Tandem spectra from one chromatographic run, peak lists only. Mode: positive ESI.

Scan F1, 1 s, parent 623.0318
{"mass_to_charge": [455.981, 476.001, 477.995, 540.005, 623.031], "y": [30, 22, 20, 80, 100]}

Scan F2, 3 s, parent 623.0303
{"mass_to_charge": [415.974, 475.993, 477.996, 540.009, 623.035], "y": [20, 17, 21, 69, 100]}

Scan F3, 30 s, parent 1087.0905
{"mass_to_charge": [120.080, 166.088, 922.010, 923.014], "y": [3, 12, 100, 17]}

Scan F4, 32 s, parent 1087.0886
{"mass_to_charge": [120.079, 166.086, 922.010, 923.009, 924.016], "y": [3, 11, 100, 19, 2]}

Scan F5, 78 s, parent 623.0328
{"mass_to_charge": [270.977, 291.941, 351.960, 393.972, 475.989, 477.989, 540.004, 542.003, 558.026, 623.035], "y": [14, 14, 17, 18, 16, 21, 100, 12, 27, 73]}

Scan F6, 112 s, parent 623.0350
{"mass_to_charge": [331.958, 333.946, 413.970, 476.005, 477.988, 478.995, 540.005, 558.019, 558.054, 623.033], "y": [32, 16, 18, 18, 44, 16, 100, 18, 20, 99]}

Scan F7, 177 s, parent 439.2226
{"mass_to_charge": [143.119, 147.111, 215.138, 221.100, 267.106, 316.175, 354.169, 354.670, 356.144, 424.150], "y": [41, 16, 50, 17, 23, 16, 100, 21, 27, 20]}

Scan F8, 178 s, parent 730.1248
{"mass_to_charge": [127.086, 147.078, 244.128, 295.152, 331.163, 504.244, 504.582, 525.794, 727.315, 728.329], "y": [18, 14, 100, 10, 30, 10, 12, 9, 9, 12]}

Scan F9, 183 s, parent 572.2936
{"mass_to_charge": [129.102, 136.073, 155.078, 156.077, 187.106, 205.096, 229.153, 230.154, 231.092, 400.227], "y": [14, 8, 9, 8, 8, 7, 100, 26, 9, 7]}

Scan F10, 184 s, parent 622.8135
{"mass_to_charge": [127.049, 136.076, 172.072, 201.125, 203.101, 231.096, 258.139, 306.147, 477.981, 540.004], "y": [29, 27, 55, 33, 100, 49, 27, 37, 34, 64]}

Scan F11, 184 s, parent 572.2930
{"mass_to_charge": [129.102, 173.129, 187.106, 201.120, 229.153, 230.162, 231.165, 245.081, 326.148, 328.222], "y": [14, 11, 15, 10, 100, 16, 11, 13, 13, 16]}

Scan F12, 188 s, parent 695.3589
{"mass_to_charge": [215.141, 363.171, 373.209, 407.192, 481.228, 692.372, 693.321, 693.345, 693.380, 695.362], "y": [10, 7, 25, 15, 8, 13, 11, 12, 11, 100]}

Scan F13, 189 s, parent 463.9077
{"mass_to_charge": [110.071, 129.102, 136.073, 201.122, 202.085, 215.137, 216.097, 267.110, 396.156, 454.244], "y": [46, 43, 37, 51, 37, 100, 51, 38, 40, 67]}

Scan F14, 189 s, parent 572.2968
{"mass_to_charge": [201.124, 203.102, 229.155, 230.158, 231.099, 245.077, 416.191, 442.220, 443.220, 507.269], "y": [12, 10, 100, 24, 8, 22, 11, 11, 9, 10]}

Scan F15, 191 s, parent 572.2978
{"mass_to_charge": [129.101, 187.105, 203.102, 215.139, 229.154, 230.160, 231.096, 313.186, 442.232, 507.268], "y": [19, 14, 13, 15, 100, 15, 17, 17, 12, 19]}

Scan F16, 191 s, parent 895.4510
{"mass_to_charge": [352.200, 483.218, 524.208, 632.310, 693.363, 694.360, 709.249, 851.446, 893.418, 895.453], "y": [14, 18, 13, 15, 29, 14, 13, 13, 17, 100]}

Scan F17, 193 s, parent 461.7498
{"mass_to_charge": [86.094, 120.079, 136.072, 150.055, 165.052, 182.081, 201.123, 215.139, 243.130, 461.752], "y": [52, 71, 47, 57, 43, 58, 100, 46, 44, 58]}

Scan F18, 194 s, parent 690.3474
{"mass_to_charge": [185.091, 185.128, 251.106, 256.165, 338.135, 422.161, 435.191, 436.198, 506.226, 690.349], "y": [20, 13, 21, 12, 12, 13, 100, 21, 26, 16]}

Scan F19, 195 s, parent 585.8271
{"mass_to_charge": [129.103, 215.138, 219.133, 241.081, 243.137, 243.168, 263.141, 331.185, 461.753, 585.831], "y": [100, 30, 22, 18, 19, 19, 18, 26, 24, 76]}

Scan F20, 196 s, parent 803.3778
{"mass_to_charge": [337.184, 355.198, 389.132, 415.253, 424.219, 555.204, 559.306, 668.287, 686.304, 803.373], "y": [31, 34, 28, 73, 45, 32, 33, 100, 42, 97]}

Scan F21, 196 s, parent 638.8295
{"mass_to_charge": [215.137, 245.081, 297.154, 382.209, 400.225, 414.235, 436.250, 499.292, 564.236, 636.328], "y": [71, 34, 40, 59, 32, 100, 38, 36, 33, 39]}

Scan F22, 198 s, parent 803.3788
{"mass_to_charge": [280.166, 415.256, 424.215, 442.226, 472.278, 555.208, 573.211, 668.290, 686.301, 803.378], "y": [29, 64, 28, 28, 26, 43, 40, 100, 51, 88]}

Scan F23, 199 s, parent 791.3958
{"mass_to_charge": [173.088, 286.141, 286.176, 435.190, 436.196, 437.192, 506.223, 507.225, 607.324, 791.404], "y": [7, 7, 34, 100, 24, 19, 16, 10, 8, 32]}

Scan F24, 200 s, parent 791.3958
{"mass_to_charge": [173.092, 229.154, 251.105, 286.175, 357.212, 435.190, 436.193, 506.228, 642.350, 791.394], "y": [10, 7, 8, 20, 15, 100, 21, 15, 7, 64]}

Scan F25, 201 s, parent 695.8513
{"mass_to_charge": [216.096, 244.091, 357.182, 358.174, 497.232, 567.276, 574.313, 613.329, 674.337, 695.850], "y": [27, 100, 48, 25, 29, 23, 24, 25, 32, 54]}

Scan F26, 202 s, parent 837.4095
{"mass_to_charge": [229.153, 323.171, 441.168, 452.216, 515.248, 516.247, 794.404, 820.394, 821.380, 837.413], "y": [14, 16, 25, 16, 34, 13, 32, 27, 18, 100]}

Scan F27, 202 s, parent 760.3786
{"mass_to_charge": [172.108, 201.124, 229.118, 300.156, 330.137, 357.174, 384.147, 497.227, 612.262, 760.378], "y": [35, 49, 100, 39, 31, 38, 33, 26, 29, 33]}

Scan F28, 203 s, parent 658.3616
{"mass_to_charge": [279.131, 280.130, 368.202, 386.727, 394.214, 435.251, 481.279, 519.289, 656.338, 658.359], "y": [90, 21, 17, 20, 15, 21, 16, 15, 37, 100]}

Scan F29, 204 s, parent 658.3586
{"mass_to_charge": [169.094, 279.132, 386.726, 387.222, 435.250, 519.302, 519.798, 544.284, 656.333, 658.357], "y": [16, 100, 28, 22, 22, 24, 24, 17, 29, 87]}

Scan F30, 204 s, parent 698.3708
{"mass_to_charge": [127.086, 155.083, 215.135, 252.133, 323.207, 351.205, 438.233, 567.281, 696.391, 698.374], "y": [56, 37, 29, 53, 33, 37, 27, 30, 32, 100]}

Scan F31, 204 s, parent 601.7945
{"mass_to_charge": [116.066, 129.101, 203.102, 229.118, 229.153, 230.160, 350.175, 472.253, 486.261, 599.339], "y": [16, 14, 100, 17, 45, 16, 14, 19, 22, 81]}

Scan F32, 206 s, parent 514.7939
{"mass_to_charge": [120.083, 215.141, 229.156, 263.138, 385.216, 443.204, 457.203, 458.249, 458.752, 514.792], "y": [17, 20, 22, 16, 20, 15, 18, 17, 15, 100]}

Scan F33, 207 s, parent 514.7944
{"mass_to_charge": [110.069, 120.081, 159.093, 201.119, 215.139, 229.155, 286.174, 360.139, 458.247, 514.797], "y": [28, 32, 32, 29, 65, 26, 55, 29, 27, 100]}

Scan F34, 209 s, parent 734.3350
{"mass_to_charge": [229.151, 243.137, 315.160, 415.252, 506.200, 563.313, 731.375, 732.373, 732.426, 734.337], "y": [18, 8, 6, 7, 12, 8, 15, 18, 17, 100]}

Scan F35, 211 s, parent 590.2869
{"mass_to_charge": [136.074, 182.079, 183.146, 215.137, 229.153, 239.103, 350.133, 392.218, 421.216, 439.230], "y": [87, 67, 25, 30, 27, 100, 32, 48, 32, 59]}

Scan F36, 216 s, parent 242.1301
{"mass_to_charge": [115.053, 116.061, 117.061, 125.017, 132.080, 133.087, 151.030, 153.032, 168.057, 170.054], "y": [78, 100, 13, 7, 12, 10, 18, 8, 42, 20]}

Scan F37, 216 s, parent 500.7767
{"mass_to_charge": [136.076, 159.090, 173.129, 201.122, 215.137, 229.152, 302.167, 372.234, 486.258, 487.251], "y": [17, 39, 100, 34, 85, 31, 20, 16, 30, 18]}

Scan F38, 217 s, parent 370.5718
{"mass_to_charge": [120.081, 155.082, 187.070, 218.153, 235.115, 242.193, 270.195, 284.125, 355.284, 356.283], "y": [22, 54, 32, 19, 31, 41, 49, 53, 100, 28]}

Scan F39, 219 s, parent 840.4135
{"mass_to_charge": [286.141, 293.114, 300.136, 358.164, 473.280, 531.203, 557.290, 602.318, 741.352, 840.413], "y": [13, 17, 13, 13, 22, 25, 13, 17, 14, 100]}

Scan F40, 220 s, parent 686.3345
{"mass_to_charge": [229.157, 257.121, 386.164, 458.220, 588.300, 679.853, 680.355, 684.359, 684.402, 686.331], "y": [100, 18, 21, 25, 19, 39, 19, 25, 19, 29]}

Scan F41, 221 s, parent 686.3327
{"mass_to_charge": [229.152, 318.180, 424.158, 440.207, 480.277, 523.286, 588.307, 683.305, 684.330, 684.370], "y": [100, 16, 21, 23, 33, 17, 25, 30, 20, 23]}

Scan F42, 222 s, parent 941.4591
{"mass_to_charge": [211.145, 374.205, 503.251, 531.205, 560.269, 574.325, 703.364, 741.342, 742.351, 941.460], "y": [7, 15, 18, 14, 7, 12, 13, 100, 36, 50]}

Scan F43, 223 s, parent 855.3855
{"mass_to_charge": [136.072, 182.080, 368.142, 531.210, 736.329, 736.839, 741.342, 742.355, 765.855, 855.384], "y": [19, 17, 24, 35, 33, 20, 60, 19, 22, 100]}

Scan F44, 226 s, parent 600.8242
{"mass_to_charge": [116.070, 297.191, 323.168, 333.681, 382.206, 430.734, 438.236, 444.258, 472.256, 535.282], "y": [98, 82, 55, 61, 96, 52, 71, 100, 68, 59]}

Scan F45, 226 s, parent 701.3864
{"mass_to_charge": [182.078, 215.143, 327.681, 341.202, 360.151, 638.692, 695.712, 696.380, 699.407, 701.384], "y": [7, 12, 6, 7, 6, 9, 7, 10, 7, 100]}

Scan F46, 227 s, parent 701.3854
{"mass_to_charge": [129.099, 215.138, 360.149, 384.224, 401.207, 443.252, 473.234, 514.272, 698.882, 701.385], "y": [9, 9, 13, 7, 9, 7, 10, 7, 8, 100]}

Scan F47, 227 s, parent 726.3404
{"mass_to_charge": [129.102, 166.086, 185.165, 229.152, 244.126, 294.180, 493.212, 535.221, 698.286, 726.337], "y": [9, 5, 6, 15, 7, 8, 5, 10, 16, 100]}

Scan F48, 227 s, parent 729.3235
{"mass_to_charge": [129.101, 493.205, 517.210, 535.216, 611.321, 680.281, 698.280, 726.336, 726.840, 727.343], "y": [20, 9, 11, 17, 9, 13, 25, 100, 90, 63]}

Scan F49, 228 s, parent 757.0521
{"mass_to_charge": [185.166, 187.106, 202.080, 213.157, 263.137, 665.366, 686.334, 751.374, 755.374, 757.046], "y": [100, 93, 27, 78, 27, 29, 27, 26, 35, 98]}

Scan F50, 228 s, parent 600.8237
{"mass_to_charge": [116.070, 297.191, 333.683, 382.210, 420.219, 438.234, 444.259, 472.256, 535.288, 569.306], "y": [100, 78, 95, 83, 41, 45, 74, 98, 49, 47]}

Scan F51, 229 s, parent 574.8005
{"mass_to_charge": [86.094, 166.085, 205.094, 240.094, 279.169, 406.234, 420.230, 502.773, 503.275, 503.771], "y": [33, 49, 27, 26, 39, 32, 35, 100, 55, 42]}

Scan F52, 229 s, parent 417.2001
{"mass_to_charge": [110.071, 120.080, 234.134, 252.141, 263.139, 278.124, 295.148, 389.159, 406.184, 407.169], "y": [97, 68, 39, 90, 100, 52, 48, 56, 43, 88]}

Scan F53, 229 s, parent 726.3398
{"mass_to_charge": [129.099, 185.166, 213.158, 229.152, 244.123, 698.282, 723.356, 723.712, 724.388, 726.339], "y": [13, 11, 14, 24, 8, 20, 18, 9, 12, 100]}

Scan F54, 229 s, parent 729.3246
{"mass_to_charge": [129.102, 229.158, 263.137, 415.259, 680.275, 698.276, 726.338, 726.840, 727.336, 727.388], "y": [11, 11, 16, 17, 12, 18, 100, 55, 34, 14]}

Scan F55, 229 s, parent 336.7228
{"mass_to_charge": [169.113, 186.136, 197.104, 214.130, 231.157, 282.193, 299.218, 326.230, 327.216, 328.214], "y": [11, 14, 23, 28, 9, 32, 100, 11, 44, 9]}

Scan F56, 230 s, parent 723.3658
{"mass_to_charge": [185.164, 213.159, 229.154, 316.118, 429.193, 558.241, 583.308, 607.813, 629.336, 723.362], "y": [100, 66, 75, 19, 36, 27, 18, 16, 18, 65]}

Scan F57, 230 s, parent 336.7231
{"mass_to_charge": [86.094, 132.098, 155.083, 169.108, 197.103, 214.129, 282.193, 299.218, 326.229, 327.214], "y": [42, 28, 29, 30, 37, 63, 39, 100, 22, 78]}

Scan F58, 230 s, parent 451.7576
{"mass_to_charge": [120.087, 173.126, 201.126, 230.078, 254.161, 302.176, 351.696, 373.237, 384.208, 401.227], "y": [6, 100, 6, 6, 24, 12, 9, 6, 11, 9]}

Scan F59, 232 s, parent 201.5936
{"mass_to_charge": [84.081, 96.079, 97.007, 110.097, 163.039, 169.012, 175.068, 177.022, 178.049, 191.059], "y": [39, 59, 40, 100, 54, 38, 41, 90, 49, 57]}

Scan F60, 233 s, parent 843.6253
{"mass_to_charge": [267.128, 473.186, 501.179, 572.224, 608.253, 609.262, 774.352, 841.397, 841.488, 843.624], "y": [1, 1, 1, 3, 1, 1, 1, 1, 1, 100]}

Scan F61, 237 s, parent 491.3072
{"mass_to_charge": [86.095, 120.081, 203.138, 263.138, 284.123, 383.271, 397.203, 468.363, 479.335, 486.250], "y": [39, 35, 66, 57, 100, 33, 46, 86, 30, 29]}

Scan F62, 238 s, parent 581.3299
{"mass_to_charge": [129.104, 201.121, 215.136, 226.120, 229.155, 402.188, 496.355, 517.349, 579.755, 581.334], "y": [55, 26, 27, 27, 26, 37, 27, 21, 32, 100]}

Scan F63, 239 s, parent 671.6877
{"mass_to_charge": [159.092, 263.139, 264.142, 323.170, 408.158, 457.262, 476.920, 585.299, 586.307, 669.312], "y": [5, 100, 14, 16, 5, 5, 6, 9, 5, 5]}

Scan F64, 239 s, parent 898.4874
{"mass_to_charge": [215.138, 244.131, 389.185, 410.237, 438.236, 654.313, 754.432, 767.387, 843.622, 898.486], "y": [20, 49, 16, 16, 42, 22, 29, 22, 22, 100]}

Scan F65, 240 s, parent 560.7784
{"mass_to_charge": [132.100, 223.107, 231.170, 251.101, 287.134, 380.143, 381.150, 398.164, 399.168, 497.230], "y": [39, 85, 50, 86, 32, 100, 29, 61, 24, 33]}

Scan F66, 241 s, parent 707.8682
{"mass_to_charge": [231.167, 280.162, 415.251, 416.260, 430.158, 584.287, 640.317, 640.821, 705.390, 707.864], "y": [34, 27, 100, 26, 26, 31, 38, 32, 27, 82]}

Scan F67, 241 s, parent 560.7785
{"mass_to_charge": [132.101, 223.107, 231.170, 251.100, 287.134, 380.145, 381.148, 398.166, 493.228, 497.233], "y": [27, 76, 29, 67, 24, 100, 18, 55, 25, 26]}

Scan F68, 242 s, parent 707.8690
{"mass_to_charge": [231.169, 415.253, 583.783, 584.284, 592.790, 593.288, 640.324, 640.830, 649.327, 707.862], "y": [37, 100, 34, 26, 26, 26, 30, 29, 22, 49]}

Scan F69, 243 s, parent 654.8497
{"mass_to_charge": [233.143, 263.138, 279.135, 326.680, 375.701, 423.728, 458.239, 472.253, 555.291, 594.992], "y": [18, 20, 100, 26, 22, 22, 54, 23, 21, 19]}

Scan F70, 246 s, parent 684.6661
{"mass_to_charge": [263.137, 314.174, 358.148, 427.253, 457.217, 556.289, 670.324, 677.828, 679.334, 684.668], "y": [18, 20, 22, 16, 18, 18, 15, 12, 14, 100]}

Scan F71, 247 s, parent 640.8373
{"mass_to_charge": [136.075, 166.087, 212.142, 229.154, 263.139, 264.141, 323.171, 462.271, 585.304, 586.300], "y": [6, 5, 8, 6, 100, 20, 12, 5, 20, 10]}

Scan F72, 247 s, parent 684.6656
{"mass_to_charge": [243.135, 263.141, 323.175, 427.255, 656.345, 670.336, 680.013, 682.480, 682.839, 684.664], "y": [7, 11, 8, 11, 7, 9, 6, 6, 6, 100]}

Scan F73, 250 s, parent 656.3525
{"mass_to_charge": [86.097, 120.080, 229.119, 230.077, 279.132, 349.149, 377.145, 458.238, 490.225, 557.340], "y": [19, 33, 22, 66, 39, 49, 100, 18, 24, 21]}

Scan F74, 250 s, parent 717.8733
{"mass_to_charge": [212.139, 229.153, 263.139, 264.140, 323.166, 456.283, 585.306, 586.304, 714.880, 717.879], "y": [7, 7, 100, 29, 10, 7, 15, 8, 6, 10]}

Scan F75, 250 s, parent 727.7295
{"mass_to_charge": [120.077, 187.143, 215.137, 229.154, 263.138, 415.255, 562.320, 615.359, 725.658, 726.136], "y": [17, 19, 14, 17, 86, 100, 29, 23, 14, 14]}

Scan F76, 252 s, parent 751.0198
{"mass_to_charge": [159.092, 360.101, 418.690, 420.195, 667.054, 672.812, 681.308, 681.822, 711.959, 749.377], "y": [77, 51, 54, 70, 52, 48, 72, 50, 100, 51]}

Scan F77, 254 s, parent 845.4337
{"mass_to_charge": [415.256, 416.262, 808.001, 842.435, 843.124, 843.375, 843.441, 843.628, 843.883, 845.425], "y": [20, 20, 21, 17, 33, 39, 18, 74, 63, 100]}

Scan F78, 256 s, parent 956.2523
{"mass_to_charge": [116.069, 415.235, 458.238, 459.244, 614.329, 729.388, 730.403, 876.466, 877.456, 950.253], "y": [35, 16, 33, 19, 28, 100, 49, 35, 27, 15]}

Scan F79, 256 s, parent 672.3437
{"mass_to_charge": [143.115, 212.139, 215.140, 217.119, 263.137, 323.173, 324.176, 462.277, 669.699, 670.347], "y": [25, 18, 25, 16, 100, 33, 32, 16, 20, 15]}

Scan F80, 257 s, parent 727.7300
{"mass_to_charge": [187.143, 188.145, 215.138, 216.143, 330.164, 377.148, 426.193, 722.066, 725.885, 727.726], "y": [100, 11, 37, 5, 10, 8, 6, 6, 7, 25]}

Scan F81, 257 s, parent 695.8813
{"mass_to_charge": [166.085, 240.098, 258.107, 265.155, 329.177, 357.177, 358.184, 393.245, 428.216, 527.288], "y": [22, 48, 84, 33, 20, 68, 27, 41, 100, 39]}

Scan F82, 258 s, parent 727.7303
{"mass_to_charge": [120.084, 187.142, 188.146, 215.138, 230.073, 330.164, 377.142, 437.276, 657.380, 727.734], "y": [8, 100, 10, 42, 8, 12, 8, 11, 8, 16]}

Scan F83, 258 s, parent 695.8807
{"mass_to_charge": [166.085, 240.097, 258.106, 265.151, 357.176, 393.243, 428.213, 527.283, 564.311, 613.340], "y": [27, 34, 100, 36, 82, 27, 51, 36, 35, 30]}

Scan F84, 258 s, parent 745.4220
{"mass_to_charge": [159.090, 272.174, 287.170, 297.153, 300.166, 315.167, 446.257, 501.250, 596.314, 745.425], "y": [29, 100, 30, 46, 26, 49, 34, 40, 28, 99]}

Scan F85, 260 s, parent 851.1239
{"mass_to_charge": [187.146, 188.143, 215.141, 330.158, 365.211, 573.264, 657.379, 808.004, 809.005, 851.124], "y": [42, 16, 54, 18, 12, 10, 11, 26, 17, 100]}

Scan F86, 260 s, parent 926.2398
{"mass_to_charge": [279.130, 341.179, 524.292, 632.345, 633.338, 645.337, 891.964, 922.012, 923.013, 924.003], "y": [6, 6, 6, 15, 7, 5, 9, 100, 67, 14]}

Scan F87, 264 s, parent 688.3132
{"mass_to_charge": [104.052, 159.090, 240.098, 290.132, 301.153, 302.160, 318.181, 371.138, 529.220, 557.217], "y": [24, 100, 42, 29, 45, 26, 25, 30, 25, 28]}

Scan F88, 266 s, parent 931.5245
{"mass_to_charge": [373.184, 374.188, 486.269, 543.292, 559.342, 669.333, 687.344, 782.424, 927.954, 931.526], "y": [100, 34, 74, 38, 43, 42, 37, 53, 49, 53]}

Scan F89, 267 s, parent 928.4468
{"mass_to_charge": [279.134, 559.347, 745.414, 782.417, 800.435, 836.427, 911.485, 924.006, 925.100, 928.436], "y": [38, 29, 33, 52, 61, 27, 28, 35, 31, 100]}

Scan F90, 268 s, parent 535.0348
{"mass_to_charge": [188.075, 293.957, 301.981, 302.989, 303.992, 319.992, 347.968, 348.976, 349.981, 535.030], "y": [25, 18, 21, 100, 15, 18, 12, 45, 16, 17]}

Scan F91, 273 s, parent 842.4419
{"mass_to_charge": [229.149, 279.164, 522.511, 534.758, 665.351, 759.889, 760.902, 817.235, 834.440, 842.440], "y": [30, 25, 12, 12, 11, 31, 19, 12, 13, 100]}

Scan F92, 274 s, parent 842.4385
{"mass_to_charge": [276.131, 389.212, 703.356, 704.395, 742.896, 759.892, 760.399, 821.902, 840.423, 842.434], "y": [25, 14, 15, 10, 10, 30, 20, 7, 9, 100]}

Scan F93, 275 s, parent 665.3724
{"mass_to_charge": [159.092, 173.129, 201.121, 212.102, 260.203, 325.181, 342.175, 425.251, 428.283, 429.284], "y": [15, 100, 27, 19, 16, 15, 15, 15, 25, 17]}

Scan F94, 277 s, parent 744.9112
{"mass_to_charge": [246.091, 435.177, 564.313, 734.356, 742.372, 742.573, 742.748, 742.864, 742.950, 743.363], "y": [20, 14, 25, 14, 21, 19, 34, 100, 28, 50]}

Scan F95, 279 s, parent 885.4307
{"mass_to_charge": [121.106, 229.130, 284.128, 349.148, 434.185, 448.212, 704.366, 768.549, 832.894, 885.433], "y": [19, 26, 25, 45, 31, 36, 20, 19, 23, 100]}

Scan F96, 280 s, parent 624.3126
{"mass_to_charge": [181.107, 207.116, 215.145, 233.176, 247.111, 263.141, 477.248, 547.032, 622.029, 622.165], "y": [5, 3, 4, 3, 11, 3, 3, 3, 100, 4]}

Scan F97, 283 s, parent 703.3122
{"mass_to_charge": [130.071, 159.091, 160.095, 290.130, 301.157, 318.188, 387.143, 544.217, 572.214, 573.227], "y": [8, 100, 10, 17, 24, 24, 11, 19, 29, 21]}

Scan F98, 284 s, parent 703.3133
{"mass_to_charge": [104.053, 136.071, 159.092, 255.141, 301.156, 318.177, 325.149, 386.150, 572.230, 574.223], "y": [43, 15, 100, 17, 44, 26, 15, 28, 14, 15]}

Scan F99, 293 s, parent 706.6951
{"mass_to_charge": [201.125, 229.152, 230.157, 243.137, 246.087, 337.092, 581.311, 587.316, 649.163, 703.625], "y": [21, 100, 40, 19, 11, 16, 11, 11, 12, 12]}

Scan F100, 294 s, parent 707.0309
{"mass_to_charge": [187.105, 218.092, 229.154, 230.155, 246.094, 300.192, 317.172, 373.187, 673.792, 693.856], "y": [10, 12, 100, 13, 16, 19, 11, 14, 9, 9]}

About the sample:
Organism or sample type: Homo sapiens
Instrument: maXis
Study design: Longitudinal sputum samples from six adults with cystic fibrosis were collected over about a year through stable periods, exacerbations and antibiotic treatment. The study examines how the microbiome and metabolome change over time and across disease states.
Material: sputum
Method: Bruker maXis Impact II, C18 reversed-phase LC-MS/MS
Clinical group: cystic fibrosis
Extract: ethyl acetate and methanol
Dataset: Longitudinal CF Sputum Samples
